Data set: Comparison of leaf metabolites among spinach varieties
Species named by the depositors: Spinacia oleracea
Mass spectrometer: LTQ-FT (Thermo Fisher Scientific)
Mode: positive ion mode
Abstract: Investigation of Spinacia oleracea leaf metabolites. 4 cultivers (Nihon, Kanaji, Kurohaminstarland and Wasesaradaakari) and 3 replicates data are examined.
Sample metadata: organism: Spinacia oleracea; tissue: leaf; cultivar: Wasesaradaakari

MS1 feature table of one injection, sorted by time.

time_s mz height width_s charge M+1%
1528 693.276 2.3e4 7 - -
1530 609.264 1.7e4 45 - -
1530 809.395 1.4e4 12 - -
1530 609.299 1.0e4 45 - -
1530 524.111 9.5e3 36 - -
1530 143.117 6.1e3 16 - -
1532 142.098 2.2e4 16 - -
1534 595.129 3.1e4 8 - -
1534 541.280 1.3e4 43 - -
1537 551.351 9.9e3 16 - -
1537 610.266 5.4e3 21 - -
1539 224.185 1.2e4 14 - -
1541 770.265 1.3e4 21 - -
1541 1128.593 8.1e3 18 - -
1542 142.097 2.1e4 12 - -
1542 811.436 5.8e3 32 - -
1542 380.037 4.9e3 14 - -
1544 376.042 1.7e4 44 - -
1544 810.398 1.4e4 34 - -
1544 143.118 9.3e3 37 - -
1544 267.236 6.2e3 7 - -
1546 378.031 1.9e4 18 - -
1546 541.281 1.5e4 35 - -
1546 188.017 5.7e3 23 - -
1546 376.045 4.3e3 14 - -
1548 627.257 2.2e4 59 - -
1548 469.353 2.1e4 60 - -
1548 971.875 9.3e3 18 - -
1551 626.970 2.4e4 34 - -
1553 236.184 3.1e4 38 - -
1553 1029.429 2.2e4 46 - -
1553 731.130 1.8e4 46 - -
1555 810.378 1.6e4 83 - -
1555 1029.761 1.4e4 25 - -
1555 324.207 8.2e3 28 - -
1555 540.598 6.0e3 39 - -
1557 810.433 1.2e4 47 - -
1557 304.641 7.9e3 29 - -
1557 547.786 6.2e3 11 - -
1558 627.114 2.8e4 36 - -
1558 1029.263 2.7e4 44 - -
1558 280.248 6.0e3 18 - -
1558 609.123 3.9e3 17 - -
1560 731.799 3.1e4 28 - -
1560 142.097 2.4e4 19 - -
1560 611.287 1.7e4 141 - -
1560 553.595 1.1e4 17 - -
1560 547.620 1.0e4 17 - -
1560 1029.239 8.6e3 13 - -
1562 1029.595 1.5e4 41 - -
1562 224.185 1.2e4 17 - -
1565 677.353 2.7e4 9 - -
1565 763.282 1.5e4 11 - -
1565 912.370 1.5e4 30 - -
1565 347.076 6.7e3 19 - -
1567 1028.761 1.2e4 24 - -
1567 811.382 8.0e3 24 - -
1570 1119.725 1.8e4 63 - -
1570 626.827 1.3e4 54 - -
1570 731.268 4.7e3 28 - -
1572 811.919 2.2e4 62 - -
1572 142.097 1.7e4 19 - -
1572 609.263 1.3e4 30 - -
1572 304.641 6.4e3 15 - -
1574 731.966 2.1e4 15 - -
1574 912.227 1.6e4 35 - -
1574 188.018 7.0e3 29 - -
1574 378.042 6.4e3 67 - -
1574 810.449 5.4e3 28 - -
1576 627.400 2.4e4 26 - -
1576 1029.096 2.3e4 45 - -
1576 972.000 1.3e4 28 - -
1579 1110.570 2.1e4 43 - -
1579 235.182 1.4e4 15 - -
1579 971.247 1.4e4 13 - -
1579 1111.000 1.2e4 13 - -
1579 224.185 1.2e4 17 - -
1581 777.097 2.0e4 29 - -
1581 1028.928 1.8e4 20 - -
1583 540.946 4.0e4 83 - -
1583 1110.712 2.2e4 14 - -
1583 1110.283 1.9e4 32 - -
1585 1282.604 4.4e4 12 1 85
1585 653.134 4.3e4 8 - -
1585 672.779 3.4e4 8 - -
1585 609.144 2.8e4 14 - -
1585 1119.520 1.6e4 17 - -
1585 652.768 1.2e4 10 - -
1585 188.019 1.0e4 16 - -
1587 266.232 4.4e4 22 - -
1587 377.041 4.1e4 23 - -
1589 1110.857 1.9e4 31 - -
1589 207.159 1.8e4 34 - -
1589 971.749 1.5e4 30 - -
1589 971.371 1.1e4 30 - -
1592 224.186 4.6e4 16 - -
1592 810.434 1.2e4 59 - -
1594 1133.538 2.7e4 11 - -
1594 609.264 1.5e4 23 - -
1594 810.399 1.4e4 34 2 107
1594 987.478 1.0e4 18 - -
1594 391.284 6.1e3 8 - -
1596 236.184 2.9e4 26 - -
1596 1023.124 2.0e4 10 - -
1596 777.298 1.5e4 13 - -
1596 143.118 7.4e3 43 - -
1596 809.397 6.9e3 13 - -
1598 971.622 2.5e4 38 - -
1598 863.221 1.4e4 21 - -
1598 1110.141 1.3e4 64 - -
1600 377.041 4.4e4 18 - -
1600 1110.426 2.1e4 13 - -
1600 610.211 8.1e3 25 - -
1602 266.232 4.0e4 17 - -
1602 647.665 1.1e4 16 - -
1606 1384.636 4.5e4 12 - -
1606 1089.511 4.2e4 10 1 58
1606 680.372 3.3e4 19 - -
1606 142.097 3.1e4 42 - -
1608 706.725 2.9e4 19 - -
1608 825.351 2.1e4 13 1 31
1608 661.358 1.2e4 21 - -
1610 1004.470 3.6e4 13 1 51
1610 776.998 2.7e4 10 - -
1610 971.120 2.2e4 21 - -
1610 376.042 1.7e4 19 - -
1610 825.370 1.3e4 18 - -
1612 825.427 4.1e4 9 - -
1612 706.817 3.2e4 42 - -
1612 1103.527 2.7e4 18 - -
1612 706.908 2.4e4 41 - -
1615 957.470 3.6e4 17 1 46
1615 777.198 3.2e4 22 - -
1617 142.097 3.2e4 26 - -
1619 706.453 4.6e4 13 - -
1619 260.542 4.1e4 7 - -
1619 1495.737 1.9e4 73 - -
1619 520.572 8.6e3 13 - -
1621 173.698 1.3e4 9 - -
1621 1041.232 9.8e3 7 - -
1622 260.549 4.5e4 15 2 52
1622 706.726 3.6e4 11 - -
1622 776.896 2.2e4 25 - -
1622 173.699 2.1e4 11 - -
1622 394.337 1.6e4 33 - -
1622 1129.367 1.5e4 22 - -
1624 236.184 3.2e4 24 - -
1624 647.834 2.2e4 13 - -
1624 647.583 2.1e4 9 - -
1624 521.063 2.1e4 9 - -
1624 520.592 1.6e4 13 - -
1624 382.029 1.1e4 194 - -
1624 521.129 8.3e3 20 - -
1626 540.066 3.4e4 15 - -
1626 647.749 2.1e4 25 - -
1626 521.065 1.5e4 11 - -
1626 707.000 1.5e4 17 - -
1628 647.666 2.1e4 47 - -
1628 376.042 2.1e4 10 - -
1628 777.297 1.9e4 32 - -
1628 863.553 1.4e4 18 - -
1628 394.346 1.3e4 19 - -
1630 971.123 1.9e4 9 - -
1632 1233.553 2.2e4 7 1 74
1634 777.098 2.7e4 42 - -
1634 974.496 2.6e4 7 - -
1634 785.630 1.8e4 35 - -
1634 883.835 1.7e4 16 - -
1634 809.396 1.6e4 7 - -
1634 609.264 1.5e4 15 - -
1636 811.419 4.2e4 27 - -
1636 706.726 2.1e4 33 - -
1636 706.867 1.9e4 12 - -
1636 883.459 1.6e4 16 - -
1636 970.996 1.6e4 24 - -
1636 642.972 1.5e4 33 - -
1637 378.031 2.2e4 15 - -
1637 642.880 1.4e4 23 - -
1639 647.582 1.5e4 19 - -
1639 1254.541 1.4e4 9 2 165
1642 1236.069 4.2e4 9 - -
1642 142.097 2.9e4 13 - -
1642 643.063 2.2e4 29 - -
1642 378.026 1.4e4 47 - -
1642 650.287 1.3e4 13 - -
1642 537.124 1.0e4 15 - -
1642 679.344 7.8e3 22 - -
1644 657.774 3.1e4 13 2 71
1644 637.261 2.9e4 13 - -
1644 188.019 9.4e3 20 - -
1646 707.268 3.9e4 20 - -
1646 883.584 2.0e4 34 - -
1646 188.020 6.3e3 20 - -
1648 943.491 3.2e4 13 - -
1648 707.068 2.6e4 50 - -
1648 707.368 2.4e4 24 - -
1648 1009.809 1.7e4 13 - -
1648 469.353 1.6e4 28 - -
1648 249.206 1.6e4 30 - -
1648 198.185 1.1e4 64 - -
1648 376.045 6.3e3 17 - -
1650 376.033 2.8e4 11 - -
1650 378.041 1.8e4 30 - -
1650 1233.547 9.0e3 11 - -
1652 612.266 3.9e4 9 - -
1652 706.968 3.6e4 13 - -
1652 707.168 3.0e4 61 - -
1652 883.710 1.6e4 37 - -
1652 612.208 1.6e4 63 - -
1655 591.754 3.5e4 9 - -
1655 661.358 1.8e4 11 - -
1655 679.382 6.8e3 15 - -
1658 266.232 3.7e4 45 - -
1658 304.641 5.2e3 15 - -
1660 249.206 1.6e4 25 - -
1660 810.399 1.4e4 18 - -
1662 649.394 3.5e4 8 - -
1662 1092.558 3.2e4 8 1 69
1662 142.097 2.7e4 19 - -
1662 642.880 1.2e4 20 - -
1665 224.185 1.6e4 19 - -
1665 541.281 1.6e4 13 - -
1669 985.377 1.6e4 9 - -
1669 394.329 1.3e4 15 - -
1669 411.689 1.2e4 9 - -
1669 609.299 8.0e3 20 - -
1671 824.361 2.1e4 16 - -
1671 487.341 1.7e4 9 - -
1671 823.357 1.3e4 19 - -
1672 610.210 9.4e3 65 - -
1672 347.076 8.0e3 35 - -
1674 207.159 7.5e3 35 - -
1678 267.551 2.6e4 12 - -
1678 267.556 2.0e4 15 - -
1679 536.096 2.9e4 12 - -
1679 267.550 2.5e4 10 - -
1679 267.558 1.9e4 12 - -
1679 1143.380 1.8e4 10 - -
1679 536.126 1.4e4 14 - -
1679 554.081 1.4e4 8 - -
1679 534.607 1.2e4 10 - -
1684 1495.733 1.6e4 67 - -
1684 988.420 1.3e4 19 - -
1684 224.185 1.2e4 8 - -
1688 525.714 2.5e4 21 2 84
1688 810.380 2.1e4 29 - -
1688 809.358 2.0e4 14 - -
1688 809.378 1.7e4 12 - -
1690 142.097 2.9e4 52 - -
1690 249.206 1.7e4 30 - -
1690 988.503 1.1e4 11 - -
1692 811.418 4.3e4 61 - -
1692 266.232 3.6e4 11 - -
1692 376.042 1.8e4 30 - -
1692 971.476 1.4e4 15 - -
1692 359.076 1.3e4 26 - -
1692 972.429 1.2e4 12 - -
1692 522.095 6.9e3 43 - -
1699 469.353 1.6e4 21 - -
1701 344.149 1.8e4 8 - -
1703 188.019 7.5e3 39 - -
1703 810.433 6.6e3 16 - -
1703 609.299 6.1e3 15 - -
1705 236.184 2.7e4 14 - -
1712 679.368 4.5e4 15 1 32
1712 503.336 2.9e4 10 - -
1712 999.479 1.4e4 15 - -
1712 1410.537 9.5e3 10 - -
1717 266.232 3.7e4 8 - -
1717 1145.535 2.7e4 21 1 60
1717 188.019 5.9e3 12 - -
1719 236.184 2.6e4 8 - -
1719 1013.495 1.2e4 26 - -
1719 143.118 6.6e3 35 - -
1723 649.394 1.9e4 12 - -
1725 266.232 4.2e4 14 - -
1725 897.484 3.9e4 12 - -
1725 440.360 2.1e4 6 - -
1725 142.097 1.7e4 12 - -
1727 610.210 1.2e4 34 - -
1727 972.446 5.3e3 14 - -
1729 1294.605 3.4e4 11 - -
1729 609.264 1.2e4 16 - -
1729 540.934 4.8e3 27 - -
1731 1103.700 5.9e3 21 - -
1733 377.041 3.8e4 17 - -
1733 266.233 2.8e4 7 - -
1733 304.639 6.2e3 20 - -
1736 379.038 3.2e4 41 - -
1736 810.399 1.3e4 20 - -
1738 317.065 4.4e4 9 - -
1744 811.918 2.2e4 128 - -
1744 224.185 1.8e4 58 - -
1744 524.706 1.4e4 10 - -
1744 609.262 1.3e4 31 - -
1744 470.357 1.2e4 66 - -
1744 143.118 8.2e3 43 - -
1744 540.600 5.1e3 24 - -
1746 304.641 7.6e3 74 - -
1746 188.020 3.4e3 18 - -
1749 142.097 2.7e4 37 - -
1749 347.075 9.5e3 13 - -
1751 551.350 7.6e3 17 - -
1755 377.041 3.5e4 19 - -
1755 236.184 3.2e4 41 - -
1755 198.185 1.2e4 49 - -
1755 188.018 7.3e3 19 - -
1755 347.068 6.5e3 9 - -
1755 376.045 6.2e3 45 - -
1755 811.438 5.8e3 13 - -
1761 811.382 6.6e3 33 - -
1761 610.297 4.6e3 28 - -
1764 377.041 3.8e4 18 - -
1764 525.714 1.6e4 11 - -
1764 189.018 5.7e3 64 - -
1764 971.395 5.2e3 17 - -
1768 379.038 2.4e4 8 - -
1768 1087.571 1.9e4 20 - -
1768 809.378 9.2e3 23 - -
1768 540.621 4.4e3 17 - -
1770 236.184 3.1e4 20 - -
1770 932.781 2.9e4 25 - -
1770 553.260 7.5e3 26 - -
1772 609.263 1.3e4 44 - -
1774 932.493 4.3e4 26 - -
1774 649.394 3.1e4 8 1 45
1774 932.922 2.8e4 28 - -
1774 224.185 1.5e4 44 - -
1774 359.076 7.3e3 46 - -
1774 932.446 6.5e3 30 - -
1777 469.353 2.5e4 69 - -
1779 377.041 3.9e4 37 - -
1779 349.578 2.1e4 8 - -
1779 932.207 1.8e4 23 - -
1779 932.588 5.0e3 14 - -
1780 932.637 4.1e4 23 - -
1780 974.532 3.4e4 10 - -
1780 235.182 1.1e4 23 - -
1782 932.350 3.3e4 28 - -
1782 1087.907 2.2e4 20 - -
1782 1088.241 1.8e4 26 - -
1782 933.066 1.7e4 12 - -
1782 394.323 8.4e3 19 - -
1782 143.118 6.4e3 18 - -
1784 1087.406 1.3e4 8 3 189
1786 607.264 7.7e3 11 - -
1786 188.019 7.1e3 47 - -
1788 439.357 2.5e4 15 - -
1788 347.076 7.2e3 21 - -
1791 540.599 7.3e3 37 - -
1794 1145.536 4.2e4 9 1 65
1794 266.232 3.2e4 16 - -
1794 670.791 1.7e4 9 - -
1796 1278.079 4.3e4 9 - -
1796 678.779 3.3e4 12 2 69
1796 658.266 2.6e4 9 2 47
1796 679.368 1.9e4 9 - -
1796 378.042 7.0e3 141 - -
1798 378.031 2.3e4 31 - -
1798 669.144 2.1e4 7 - -
1800 379.038 2.7e4 12 - -
1800 142.098 2.2e4 34 - -
1800 249.206 1.2e4 12 - -
1807 610.268 3.8e3 13 - -
1809 810.899 1.5e4 27 - -
1809 188.019 8.7e3 49 - -
1809 359.750 7.9e3 16 - -
1812 198.185 7.9e3 81 - -
1814 266.232 3.3e4 23 - -
1814 1013.494 3.1e4 10 - -
1816 235.183 1.2e4 12 - -
1819 699.155 4.2e4 11 1 37
1819 553.260 7.7e3 33 - -
1819 810.953 5.5e3 25 - -
1821 377.041 4.0e4 18 - -
1821 142.097 2.6e4 57 - -
1821 236.184 2.4e4 20 - -
1821 391.284 9.3e3 175 - -
1821 280.248 8.8e3 58 - -
1821 380.023 7.0e3 176 - -
1823 972.982 1.8e4 17 - -
1823 1495.743 1.4e4 96 - -
1825 439.346 1.0e4 21 - -
1825 974.426 9.2e3 13 - -
1825 439.351 7.0e3 19 - -
1827 376.042 1.7e4 32 - -
1829 379.038 3.5e4 35 - -
1829 972.428 1.5e4 23 - -
1832 517.717 4.2e4 23 2 54
1832 967.198 2.1e4 22 - -
1832 967.701 1.0e4 17 - -
1832 1103.700 8.0e3 26 - -
1834 967.366 2.0e4 22 - -
1834 249.206 1.6e4 33 - -
1834 808.087 7.3e3 55 - -
1834 811.382 7.2e3 63 - -
1834 967.479 4.7e3 17 - -
1836 969.146 3.5e4 52 - -
1836 266.232 3.3e4 11 - -
1836 967.031 2.4e4 11 - -
